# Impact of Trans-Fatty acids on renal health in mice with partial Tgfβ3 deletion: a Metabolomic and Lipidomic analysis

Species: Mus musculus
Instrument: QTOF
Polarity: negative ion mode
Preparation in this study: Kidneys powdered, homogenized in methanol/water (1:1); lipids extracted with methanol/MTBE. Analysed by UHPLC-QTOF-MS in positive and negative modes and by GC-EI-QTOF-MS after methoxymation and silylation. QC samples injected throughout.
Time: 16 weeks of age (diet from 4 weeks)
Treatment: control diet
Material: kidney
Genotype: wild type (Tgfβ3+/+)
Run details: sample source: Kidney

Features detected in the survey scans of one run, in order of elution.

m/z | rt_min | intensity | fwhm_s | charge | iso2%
599.500 | 13.44 | 1.7e3 | 11 | - | -
673.398 | 13.46 | 1.5e3 | 12 | - | -
672.401 | 13.48 | 1.3e3 | 13 | - | -
225.005 | 13.49 | 1.1e3 | 40 | - | -
885.547 | 13.49 | 1.0e3 | 37 | - | -
875.563 | 13.51 | 2.2e3 | 28 | 1 | -
822.564 | 13.53 | 1.3e3 | 18 | 1 | -
705.530 | 13.58 | 1.1e3 | 22 | - | -
798.563 | 13.63 | 1.5e3 | 18 | 1 | -
761.580 | 13.64 | 2.3e3 | 16 | - | -
990.030 | 13.66 | 1.8e3 | 14 | 2 | -
1013.524 | 13.69 | 1.2e3 | 25 | - | -
327.958 | 13.69 | 9.4e2 | 22 | - | -
976.423 | 13.71 | 1.3e3 | 12 | - | -
908.435 | 13.73 | 3.2e3 | 13 | 1 | 32
907.429 | 13.73 | 2.4e3 | 14 | - | -
955.102 | 13.73 | 9.8e2 | 102 | 1 | -
991.033 | 13.73 | 9.6e2 | 12 | - | -
898.482 | 13.74 | 1.8e3 | 15 | 1 | -
893.467 | 13.74 | 1.0e3 | 13 | - | -
682.057 | 13.76 | 1.9e3 | 120 | - | -
867.542 | 13.78 | 1.9e3 | 19 | 1 | -
758.497 | 13.78 | 1.6e3 | 32 | 1 | -
977.427 | 13.78 | 1.0e3 | 6 | - | -
99.945 | 13.78 | 9.8e2 | 11 | - | -
1028.511 | 13.81 | 1.8e3 | 32 | 1 | -
895.083 | 13.81 | 1.5e3 | 149 | - | -
804.475 | 13.81 | 1.4e3 | 32 | 1 | -
997.492 | 13.83 | 1.6e3 | 27 | 1 | -
987.537 | 13.83 | 1.5e3 | 27 | - | -
859.431 | 13.83 | 1.1e3 | 14 | - | -
830.094 | 13.84 | 2.8e3 | 367 | - | -
889.122 | 13.84 | 1.5e3 | 210 | - | -
311.962 | 13.84 | 1.4e3 | 662 | - | -
860.440 | 13.84 | 1.2e3 | 13 | - | -
1027.508 | 13.86 | 2.9e3 | 28 | - | -
840.530 | 13.86 | 1.7e3 | 23 | - | -
902.527 | 13.86 | 1.3e3 | 25 | 1 | -
1020.411 | 13.86 | 1.2e3 | 17 | - | -
1109.470 | 13.86 | 9.6e2 | 35 | 1 | -
1003.037 | 13.86 | 9.4e2 | 8 | - | -
996.489 | 13.88 | 2.8e3 | 31 | - | -
986.534 | 13.88 | 2.6e3 | 29 | - | -
1021.046 | 13.88 | 1.7e3 | 13 | 1 | -
494.969 | 13.88 | 9.6e2 | 29 | - | -
303.233 | 13.88 | 9.4e2 | 7 | - | -
834.563 | 13.89 | 2.8e3 | 46 | - | -
952.424 | 13.89 | 2.1e3 | 18 | 1 | 37
868.464 | 13.89 | 1.8e3 | 13 | 1 | 45
854.574 | 13.89 | 1.5e3 | 12 | - | -
951.419 | 13.89 | 1.5e3 | 17 | - | -
240.061 | 13.91 | 2.2e3 | 28 | - | -
1064.477 | 13.91 | 1.5e3 | 30 | - | -
942.468 | 13.91 | 1.1e3 | 20 | - | -
198.892 | 13.91 | 1.0e3 | 76 | - | -
1001.044 | 13.91 | 9.4e2 | 8 | - | -
885.439 | 13.93 | 2.4e3 | 17 | 1 | 38
1021.548 | 13.93 | 1.3e3 | 15 | - | -
236.949 | 13.93 | 1.2e3 | 223 | - | -
980.512 | 13.94 | 2.4e3 | 37 | 1 | -
1000.530 | 13.94 | 1.9e3 | 13 | - | -
906.110 | 13.94 | 1.5e3 | 127 | - | -
937.609 | 13.94 | 1.3e3 | 15 | 1 | -
1023.047 | 13.94 | 9.9e2 | 16 | 2 | -
964.538 | 13.94 | 9.8e2 | 27 | - | -
844.541 | 13.96 | 3.1e3 | 19 | 1 | -
890.116 | 13.96 | 1.3e3 | 224 | - | -
950.491 | 13.96 | 1.3e3 | 37 | - | -
1085.472 | 13.96 | 1.0e3 | 31 | - | -
872.551 | 13.98 | 1.7e3 | 37 | - | -
1000.041 | 13.98 | 1.3e3 | 14 | - | -
126.936 | 13.98 | 1.1e3 | 130 | - | -
740.084 | 13.99 | 1.2e3 | 97 | - | -
1003.510 | 14.01 | 2.5e3 | 31 | - | -
973.493 | 14.01 | 1.3e3 | 36 | - | -
108.989 | 14.01 | 1.2e3 | 48 | - | -
221.025 | 14.03 | 2.0e3 | 203 | - | -
974.497 | 14.03 | 1.4e3 | 68 | - | -
854.560 | 14.03 | 1.2e3 | 15 | - | -
262.911 | 14.03 | 1.1e3 | 29 | - | -
1030.519 | 14.03 | 9.4e2 | 29 | - | -
979.508 | 14.04 | 2.5e3 | 35 | - | -
949.493 | 14.04 | 1.4e3 | 35 | - | -
736.548 | 14.04 | 1.3e3 | 34 | - | -
932.512 | 14.04 | 1.2e3 | 37 | - | -
819.543 | 14.04 | 1.1e3 | 34 | - | -
792.537 | 14.06 | 1.7e3 | 52 | - | -
584.525 | 14.06 | 1.6e3 | 12 | - | -
938.533 | 14.08 | 2.4e3 | 36 | 1 | 37
743.540 | 14.09 | 1.7e3 | 43 | - | -
201.896 | 14.09 | 1.2e3 | 138 | - | -
948.490 | 14.11 | 2.5e3 | 34 | - | -
972.489 | 14.13 | 2.4e3 | 31 | - | -
964.134 | 14.13 | 1.8e3 | 210 | - | -
1004.510 | 14.13 | 1.5e3 | 32 | 1 | 66
592.053 | 14.13 | 1.1e3 | 95 | - | -
878.525 | 14.13 | 9.5e2 | 30 | - | -
962.534 | 14.14 | 2.2e3 | 30 | 1 | -
893.086 | 14.14 | 2.0e3 | 185 | - | -
1016.478 | 14.14 | 1.2e3 | 39 | 1 | 63
456.007 | 14.14 | 9.4e2 | 39 | - | -
875.148 | 14.16 | 1.4e3 | 211 | - | -
838.499 | 14.16 | 9.6e2 | 17 | - | -
726.103 | 14.16 | 9.4e2 | 45 | - | -
1013.049 | 14.18 | 1.9e3 | 12 | 2 | -
1040.479 | 14.19 | 1.2e3 | 29 | - | -
1036.554 | 14.19 | 1.1e3 | 10 | - | -
172.866 | 14.19 | 9.4e2 | 34 | - | -
184.879 | 14.19 | 9.3e2 | 17 | - | -
892.086 | 14.21 | 2.6e3 | 177 | - | -
330.953 | 14.21 | 1.0e3 | 35 | - | -
242.944 | 14.23 | 1.1e3 | 27 | - | -
371.004 | 14.23 | 1.1e3 | 45 | - | -
888.121 | 14.24 | 2.0e3 | 241 | - | -
822.566 | 14.26 | 2.9e3 | 35 | - | -
952.107 | 14.26 | 1.5e3 | 155 | - | -
999.523 | 14.26 | 1.1e3 | 12 | - | -
99.946 | 14.28 | 1.2e3 | 6 | - | -
815.105 | 14.28 | 1.0e3 | 258 | - | -
962.137 | 14.29 | 2.5e3 | 223 | - | -
933.447 | 14.29 | 1.3e3 | 15 | - | -
352.860 | 14.31 | 2.9e3 | 44 | - | -
934.453 | 14.31 | 1.9e3 | 14 | 1 | -
954.103 | 14.31 | 1.5e3 | 143 | - | -
598.008 | 14.31 | 9.9e2 | 30 | - | -
894.083 | 14.33 | 2.2e3 | 186 | - | -
858.557 | 14.33 | 1.0e3 | 26 | - | -
757.075 | 14.33 | 1.0e3 | 112 | - | -
160.842 | 14.34 | 1.5e3 | 219 | - | -
953.106 | 14.34 | 1.1e3 | 163 | - | -
597.010 | 14.34 | 9.9e2 | 28 | - | -
256.953 | 14.36 | 1.2e3 | 41 | - | -
395.983 | 14.36 | 9.3e2 | 14 | - | -
823.568 | 14.38 | 1.5e3 | 34 | - | -
788.623 | 14.39 | 1.5e3 | 10 | - | -
876.498 | 14.39 | 1.1e3 | 12 | - | -
834.629 | 14.39 | 1.1e3 | 11 | - | -
860.579 | 14.41 | 2.7e3 | 22 | 1 | -
886.452 | 14.41 | 1.5e3 | 19 | - | -
843.578 | 14.41 | 1.4e3 | 18 | - | -
895.474 | 14.43 | 1.2e3 | 22 | - | -
900.498 | 14.44 | 3.1e3 | 17 | 1 | -
978.440 | 14.44 | 1.7e3 | 21 | 1 | 40
968.485 | 14.44 | 1.2e3 | 17 | 1 | -
744.366 | 14.44 | 1.0e3 | 11 | - | -
980.937 | 14.46 | 1.6e3 | 470 | - | -
207.975 | 14.46 | 1.3e3 | 338 | - | -
977.435 | 14.46 | 1.2e3 | 20 | - | -
176.979 | 14.46 | 9.4e2 | 9 | - | -
846.435 | 14.48 | 1.5e3 | 29 | - | -
894.478 | 14.48 | 1.1e3 | 21 | - | -
908.512 | 14.49 | 1.5e3 | 68 | - | -
768.535 | 14.51 | 2.7e3 | 42 | - | -
719.542 | 14.51 | 2.5e3 | 35 | - | -
681.059 | 14.51 | 2.5e3 | 367 | - | -
977.515 | 14.51 | 9.8e2 | 7 | - | -
905.111 | 14.53 | 2.6e3 | 119 | - | -
869.555 | 14.53 | 1.6e3 | 20 | - | -
86.954 | 14.53 | 1.2e3 | 17 | - | -
163.924 | 14.54 | 2.7e3 | 267 | - | -
920.559 | 14.54 | 2.1e3 | 56 | - | -
1045.936 | 14.54 | 1.3e3 | 302 | - | -
941.511 | 14.54 | 1.0e3 | 20 | 1 | -
253.919 | 14.56 | 3.0e3 | 252 | - | -
847.440 | 14.56 | 1.6e3 | 27 | 1 | -
769.535 | 14.56 | 1.2e3 | 33 | - | -
992.478 | 14.58 | 2.1e3 | 35 | - | -
830.525 | 14.58 | 1.7e3 | 25 | - | -
1023.498 | 14.58 | 1.0e3 | 35 | - | -
1038.481 | 14.58 | 1.0e3 | 28 | - | -
921.561 | 14.59 | 1.1e3 | 64 | - | -
99.945 | 14.59 | 1.1e3 | 10 | - | -
327.958 | 14.59 | 9.5e2 | 19 | - | -
267.970 | 14.59 | 9.4e2 | 14 | - | -
977.523 | 14.61 | 1.3e3 | 21 | 1 | -
1060.464 | 14.61 | 9.8e2 | 34 | - | -
991.037 | 14.63 | 2.6e3 | 12 | 2 | -
1014.538 | 14.63 | 1.4e3 | 13 | 2 | -
976.503 | 14.63 | 1.3e3 | 49 | - | -
221.975 | 14.63 | 1.3e3 | 18 | - | -
831.583 | 14.63 | 1.3e3 | 44 | - | -
199.900 | 14.64 | 2.5e3 | 444 | - | -
816.513 | 14.64 | 1.7e3 | 33 | - | -
994.480 | 14.64 | 1.1e3 | 38 | - | -
795.543 | 14.66 | 1.3e3 | 35 | - | -
244.972 | 14.66 | 9.6e2 | 22 | - | -
341.109 | 14.66 | 9.4e2 | 9 | - | -
1014.041 | 14.68 | 1.6e3 | 12 | 1 | -
897.564 | 14.68 | 1.4e3 | 39 | - | -
1105.462 | 14.68 | 1.1e3 | 23 | 1 | -
165.939 | 14.69 | 2.1e3 | 176 | - | -
882.487 | 14.69 | 1.2e3 | 16 | - | -
831.528 | 14.69 | 1.0e3 | 29 | - | -
255.233 | 14.69 | 9.6e2 | 12 | - | -
892.442 | 14.71 | 2.3e3 | 16 | - | -
448.978 | 14.71 | 9.8e2 | 50 | - | -
984.468 | 14.73 | 1.7e3 | 20 | - | -
1021.521 | 14.73 | 1.4e3 | 19 | - | -
986.477 | 14.73 | 1.4e3 | 18 | - | -
1037.475 | 14.73 | 1.3e3 | 39 | - | -
